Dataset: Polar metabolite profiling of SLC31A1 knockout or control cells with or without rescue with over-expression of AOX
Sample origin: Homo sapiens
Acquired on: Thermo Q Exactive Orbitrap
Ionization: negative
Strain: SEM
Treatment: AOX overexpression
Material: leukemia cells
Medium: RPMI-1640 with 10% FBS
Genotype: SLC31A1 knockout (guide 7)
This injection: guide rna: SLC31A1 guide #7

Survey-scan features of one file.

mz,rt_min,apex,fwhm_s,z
128.035,0.17,4.7e5,9,-
145.014,0.34,3.1e5,10,-
80.965,0.39,5.0e5,10,-
145.014,0.50,3.2e5,9,-
91.022,0.53,4.0e5,21,1
129.019,0.55,4.2e5,21,-
145.014,0.62,3.2e5,19,-
128.035,0.70,4.8e5,34,-
129.019,0.70,4.3e5,9,-
80.965,0.72,5.1e5,29,-
89.024,0.72,3.5e5,14,1
121.030,0.77,3.0e5,36,-
91.022,0.96,4.0e5,6,-
145.014,0.96,3.2e5,15,-
80.965,1.08,6.0e5,8,-
145.014,1.16,3.1e5,6,-
819.524,1.45,1.4e5,6,-
865.510,1.45,9.4e4,8,1
747.522,1.48,3.8e5,9,-
911.571,1.48,1.3e5,8,1
773.540,1.48,1.2e5,6,-
465.305,1.48,9.5e4,5,1
821.538,1.48,7.4e4,6,-
654.305,1.49,1.3e6,7,1
484.306,1.49,3.5e5,8,1
534.302,1.49,1.3e5,6,-
788.551,1.50,1.5e6,7,1
311.169,1.50,1.4e6,7,1
325.185,1.50,1.4e6,7,1
883.541,1.50,8.5e5,9,1
834.534,1.50,5.1e5,8,1
836.552,1.50,4.7e5,8,1
339.201,1.50,3.8e5,7,1
786.535,1.50,3.5e5,10,1
861.558,1.50,3.3e5,9,1
810.534,1.50,3.1e5,8,1
760.520,1.50,3.0e5,9,1
838.568,1.50,2.6e5,8,1
812.550,1.50,2.5e5,9,1
626.275,1.50,2.0e5,9,1
857.526,1.50,1.8e5,8,-
775.556,1.50,1.7e5,8,1
98.398,1.50,1.4e5,6,-
394.271,1.50,1.4e5,3,-
945.363,1.50,1.2e5,6,-
328.287,1.50,1.2e5,9,-
393.770,1.50,1.2e5,9,-
913.587,1.50,1.1e5,6,-
909.555,1.50,1.1e5,6,-
864.577,1.50,9.8e4,6,-
859.540,1.50,8.5e4,6,-
282.280,1.52,1.1e5,9,-
764.530,1.53,5.2e5,12,1
284.260,1.53,4.3e5,13,-
748.533,1.53,3.5e5,15,1
298.943,1.53,1.2e5,6,-
265.148,1.53,1.1e5,9,-
303.233,1.53,7.7e4,13,-
297.154,1.54,6.3e5,9,1
312.291,1.54,2.6e5,12,1
337.013,1.54,1.8e5,5,-
363.978,1.54,1.4e5,8,-
349.009,1.55,1.5e6,9,-
276.988,1.55,8.5e5,9,1
766.547,1.55,7.9e5,37,1
275.979,1.55,7.3e5,9,-
260.993,1.55,6.4e5,9,1
420.034,1.55,4.5e5,9,1
259.984,1.55,4.2e5,10,-
447.135,1.55,3.5e5,9,1
168.966,1.55,3.3e5,12,-
383.000,1.55,2.2e5,10,-
723.521,1.55,2.1e5,16,-
746.516,1.55,1.8e5,10,-
434.309,1.55,1.6e5,8,-
225.010,1.55,1.4e5,8,-
388.061,1.55,1.4e5,8,-
288.016,1.55,1.3e5,7,-
738.512,1.55,1.2e5,6,-
309.985,1.55,1.1e5,9,-
740.527,1.55,1.1e5,4,-
394.007,1.55,7.6e4,4,-
454.969,1.57,1.4e6,10,1
241.217,1.57,2.6e5,11,-
269.249,1.57,2.3e5,10,-
485.992,1.57,2.2e5,11,-
248.080,1.57,1.6e5,12,-
265.029,1.57,1.1e6,9,1
281.249,1.57,5.0e5,8,1
750.551,1.57,4.8e5,49,1
123.999,1.57,4.7e5,12,-
151.981,1.57,3.1e5,12,-
152.985,1.57,2.9e5,9,-
742.543,1.57,2.8e5,58,-
305.019,1.57,2.7e5,9,-
257.990,1.57,2.4e5,6,-
105.751,1.57,2.2e5,10,-
871.598,1.57,2.2e5,34,-
122.991,1.57,2.2e5,12,-
94.753,1.57,2.1e5,10,-
154.996,1.57,2.0e5,4,-
179.017,1.57,1.9e5,10,-
422.771,1.57,1.7e5,7,-
253.217,1.57,1.4e5,7,-
416.948,1.57,1.3e5,6,-
269.212,1.57,1.3e5,7,-
229.986,1.57,1.3e5,4,-
289.024,1.57,1.3e5,7,-
341.061,1.57,1.2e5,10,-
106.995,1.57,9.5e4,13,-
327.163,1.57,7.4e4,9,-
285.271,1.57,7.3e4,9,-
597.013,1.57,7.2e4,6,-
408.981,1.59,9.6e5,10,1
350.014,1.59,2.9e5,9,-
426.989,1.59,2.5e5,4,-
458.971,1.59,1.3e5,7,-
180.013,1.60,7.8e5,12,-
224.003,1.60,5.7e5,9,-
212.003,1.60,5.5e5,12,-
722.517,1.60,5.5e5,16,-
868.578,1.60,5.2e5,15,-
375.249,1.60,5.0e5,9,-
391.025,1.60,4.4e5,9,1
227.202,1.60,4.4e5,11,-
844.578,1.60,3.0e5,25,1
798.254,1.60,2.9e5,9,-
290.991,1.60,2.6e5,9,-
185.969,1.60,2.3e5,47,-
112.987,1.60,2.0e5,4,-
334.002,1.60,2.0e5,9,-
892.577,1.60,1.8e5,13,-
239.129,1.60,1.7e5,9,-
108.004,1.60,1.6e5,25,-
233.155,1.60,1.4e5,10,-
316.011,1.60,1.4e5,8,-
351.004,1.60,1.4e5,8,-
135.986,1.60,1.3e5,10,-
277.182,1.60,1.3e5,6,-
854.599,1.60,1.2e5,21,-
154.985,1.60,1.1e5,9,-
223.029,1.60,1.1e5,13,-
227.997,1.60,7.4e4,8,-
274.003,1.62,1.6e5,9,-
818.560,1.62,7.3e5,18,1
205.160,1.62,2.4e5,10,-
239.060,1.62,1.5e5,13,-
318.999,1.62,1.5e5,9,-
154.996,1.62,1.2e5,6,-
271.228,1.62,7.6e4,4,-
309.171,1.64,8.7e5,9,1
551.958,1.64,9.8e4,3,-
870.593,1.65,4.6e5,28,-
199.171,1.65,3.9e5,50,-
528.273,1.65,3.0e5,9,1
869.582,1.65,2.3e5,16,-
349.978,1.65,1.5e5,7,-
804.582,1.65,9.4e4,12,-
213.186,1.65,8.9e4,13,-
226.108,1.65,7.9e4,6,-
846.594,1.67,1.2e6,34,1
792.545,1.67,1.0e6,21,1
821.580,1.67,8.9e5,33,1
135.030,1.67,5.5e5,13,-
842.563,1.67,4.3e5,16,-
423.021,1.67,2.3e5,7,-
379.027,1.67,1.8e5,6,-
894.592,1.67,1.4e5,18,-
806.560,1.67,1.2e5,13,-
269.140,1.67,1.1e5,10,-
856.614,1.67,1.1e5,27,-
249.150,1.67,1.0e5,4,-
673.486,1.69,7.2e4,10,-
258.008,1.70,2.2e5,7,-
872.607,1.70,2.0e5,31,-
210.041,1.70,1.4e5,37,-
896.607,1.70,1.1e5,16,-
96.009,1.70,9.2e4,12,-
131.035,1.70,8.5e4,7,-
244.986,1.70,7.2e4,5,-
763.567,1.72,7.6e5,18,1
860.616,1.72,1.9e5,15,1
761.552,1.72,1.4e5,9,-
173.009,1.72,8.8e4,12,-
91.178,1.72,8.7e4,19,-
874.622,1.72,8.5e4,13,-
145.051,1.72,8.1e4,27,-
172.143,1.72,7.8e4,10,-
779.569,1.72,7.7e4,6,-
834.590,1.72,7.6e4,13,-
213.150,1.72,7.5e4,13,-
816.544,1.72,7.3e4,7,-
158.127,1.75,1.7e5,34,-
88.988,1.75,1.0e5,33,-
616.475,1.75,8.1e4,16,-
116.035,1.75,7.9e4,10,-
498.289,1.76,1.4e5,8,-
480.309,1.76,8.0e4,11,-
584.359,1.79,1.8e5,12,1
192.049,1.79,1.3e6,30,1
334.095,1.79,1.8e5,9,-
422.760,1.79,8.9e4,8,-
556.327,1.79,8.6e4,11,-
743.546,1.82,1.4e5,34,-
378.806,1.84,9.1e4,8,-
352.982,1.84,1.6e5,24,-
154.003,1.84,1.2e5,7,-
308.990,1.84,1.0e5,19,-
226.181,1.84,9.0e4,14,-
790.552,1.84,8.7e4,16,-
150.015,1.84,7.3e4,7,-
848.609,1.87,6.6e5,65,-
423.035,1.87,1.7e5,6,-
350.015,1.87,1.7e5,25,-
768.557,1.87,1.6e5,47,-
778.568,1.87,1.3e5,18,-
176.028,1.87,1.3e5,82,-
94.114,1.87,1.2e5,9,-
226.009,1.87,1.1e5,12,-
199.983,1.87,1.0e5,37,-
863.572,1.87,9.5e4,10,-
321.002,1.87,7.8e4,9,-
135.971,1.87,7.6e4,19,-
80.965,1.89,7.1e5,123,-
550.963,1.89,3.0e5,15,-
248.080,1.89,1.9e5,12,2
716.528,1.89,1.7e5,43,-
379.203,1.89,1.4e5,4,-
229.017,1.89,1.3e5,17,-
383.009,1.89,1.3e5,16,-
551.959,1.89,1.3e5,16,-
280.983,1.89,1.3e5,15,-
154.996,1.89,1.2e5,6,-
154.985,1.89,8.9e4,15,-
423.056,1.91,3.6e5,22,-
349.978,1.91,2.5e5,17,-
422.774,1.91,9.3e4,3,-
416.948,1.91,8.4e4,29,-
422.958,1.92,1.6e5,24,-
458.971,1.92,1.5e5,18,-
506.979,1.92,1.5e5,30,-
257.982,1.92,1.4e5,6,-
251.483,1.92,1.3e5,7,-
349.030,1.92,7.9e4,9,-
832.575,1.92,7.5e4,13,-
170.995,1.92,7.3e4,9,-
838.567,1.92,7.1e4,18,-
639.902,1.94,1.0e5,16,-
548.966,1.94,5.6e5,19,-
456.973,1.94,3.7e5,17,-
378.974,1.94,1.5e5,12,-
806.596,1.94,1.3e5,44,-
332.975,1.94,1.0e5,20,-
213.186,1.94,8.3e4,16,-
172.143,1.94,7.7e4,16,-
322.981,1.94,7.5e4,6,-
505.971,1.94,7.3e4,18,-
271.228,1.94,7.3e4,14,-
393.022,1.97,1.9e5,20,-
185.155,1.97,1.6e5,46,-
129.031,1.97,9.4e4,33,-
549.960,1.99,1.0e6,19,-
591.945,1.99,8.1e4,15,-
350.985,1.99,2.4e5,16,-
354.963,1.99,1.1e5,12,-
457.975,1.99,9.3e4,15,-
198.955,1.99,7.8e4,10,-
143.072,1.99,7.6e4,25,-
171.139,2.02,5.8e5,52,-
482.255,2.02,1.3e5,41,-
183.139,2.02,9.5e4,13,-
423.035,2.02,9.2e4,10,-
333.092,2.04,8.1e5,28,1
279.045,2.04,4.3e5,17,1
165.041,2.04,3.5e5,57,-
289.102,2.04,3.2e5,10,1
212.012,2.04,2.2e5,13,-
850.616,2.04,1.2e5,21,-
154.996,2.04,9.5e4,9,-
214.009,2.04,9.0e4,13,-
752.562,2.04,8.8e4,28,-
700.533,2.04,8.1e4,18,-
804.582,2.04,7.8e4,9,-
860.615,2.04,7.6e4,15,-
138.020,2.07,8.3e5,38,-
201.113,2.07,1.0e5,36,-
130.931,2.07,8.7e4,15,-
135.030,2.09,5.6e5,21,-
323.035,2.09,1.6e5,11,-
272.050,2.09,7.7e4,12,-
458.057,2.11,9.4e4,16,-
143.108,2.12,9.5e5,49,1
242.176,2.12,9.4e5,25,1
302.061,2.12,5.1e5,17,-
272.063,2.12,1.4e5,17,-
177.092,2.12,1.1e5,16,-
193.052,2.12,1.1e5,16,-
154.088,2.12,9.1e4,42,-
346.051,2.14,9.9e5,16,1
457.054,2.14,4.0e5,13,-
209.009,2.14,3.2e5,16,-
849.613,2.14,3.1e5,61,-
393.982,2.14,1.6e5,14,-
295.898,2.14,1.5e5,12,-
379.027,2.14,1.4e5,9,-
570.041,2.14,1.1e5,10,-
366.064,2.14,9.6e4,11,-
254.052,2.14,9.6e4,7,-
168.984,2.14,9.4e4,19,-
318.985,2.14,9.2e4,9,-
449.048,2.14,8.4e4,14,-
413.064,2.14,7.2e4,16,-
268.073,2.16,1.4e5,13,-
197.996,2.17,1.8e5,16,-
185.987,2.17,1.0e5,22,-
131.035,2.17,1.0e5,25,-
778.575,2.17,8.2e4,12,-
303.064,2.17,8.1e4,20,-
130.096,2.17,7.7e4,7,-
744.558,2.19,3.1e5,49,1
148.987,2.19,2.9e5,6,-
448.307,2.19,1.7e5,12,-
182.038,2.19,1.5e5,15,-
149.042,2.19,1.4e5,6,-
378.024,2.19,1.4e5,15,-
228.161,2.19,1.3e5,16,-
153.023,2.19,1.3e5,12,-
874.623,2.19,1.0e5,16,-
226.008,2.19,1.0e5,6,-
179.017,2.19,1.0e5,7,-
786.535,2.19,9.5e4,7,-
344.979,2.19,8.8e4,12,-
251.483,2.19,8.6e4,6,-
561.970,2.19,8.1e4,12,-
156.001,2.19,7.8e4,6,-
297.896,2.19,7.3e4,10,-
221.082,2.19,7.2e4,21,-
129.092,2.22,9.3e5,18,-
178.984,2.22,3.1e5,7,-
149.000,2.22,2.8e5,6,-
171.103,2.22,2.6e5,43,-
423.020,2.22,1.9e5,15,-
279.992,2.22,1.3e5,11,-
148.946,2.22,1.3e5,9,-
116.035,2.22,1.2e5,24,-
163.077,2.22,1.0e5,49,-
185.119,2.22,9.9e4,58,-
438.992,2.22,9.4e4,13,-
312.055,2.22,8.0e4,7,-
422.767,2.22,7.4e4,10,-
236.003,2.24,4.5e5,14,-
182.046,2.24,3.7e5,21,-
503.982,2.24,3.7e5,23,1
192.013,2.24,3.5e5,41,-
148.988,2.24,2.9e5,9,-
128.993,2.24,2.7e5,13,-
123.010,2.24,1.5e5,6,-
199.010,2.24,1.0e5,9,-
443.039,2.24,9.5e4,6,-
112.999,2.24,9.3e4,36,-
149.009,2.24,8.6e4,15,-
147.023,2.24,7.9e4,9,-
322.074,2.24,7.3e4,13,-
277.029,2.26,3.4e5,14,-
125.988,2.26,1.3e6,15,-
199.976,2.26,1.1e6,15,1
126.996,2.26,8.2e5,13,-
127.985,2.26,3.6e5,13,-
197.013,2.26,3.4e5,12,-
141.983,2.26,3.0e5,18,-
149.042,2.26,1.5e5,15,-
207.012,2.26,1.0e5,9,-
206.005,2.26,9.9e4,15,-
850.616,2.26,9.7e4,13,-
223.980,2.26,7.7e4,6,-
143.980,2.29,1.3e5,13,-
515.982,2.29,1.1e5,15,1
421.017,2.29,9.3e4,6,-
222.015,2.29,9.0e4,6,-
121.041,2.31,1.2e6,39,-
115.076,2.31,1.1e6,18,-
149.036,2.31,7.5e5,41,-
136.054,2.31,3.2e5,16,-
107.061,2.31,2.4e5,21,-
112.988,2.31,1.9e5,46,-
173.119,2.31,1.5e5,29,-
151.000,2.31,1.1e5,6,-
254.698,2.31,8.7e4,4,-
383.978,2.31,7.6e4,15,-
210.041,2.31,7.2e4,7,-
526.165,2.31,7.1e4,14,-
461.041,2.33,8.7e5,18,1
661.058,2.33,5.6e5,7,1
475.112,2.33,1.7e5,5,1
133.041,2.34,2.6e5,26,-
96.970,2.34,1.4e5,72,-
121.998,2.34,1.1e5,13,-
194.006,2.34,8.7e4,6,-
249.150,2.34,8.4e4,6,-
482.756,2.34,7.6e4,30,-
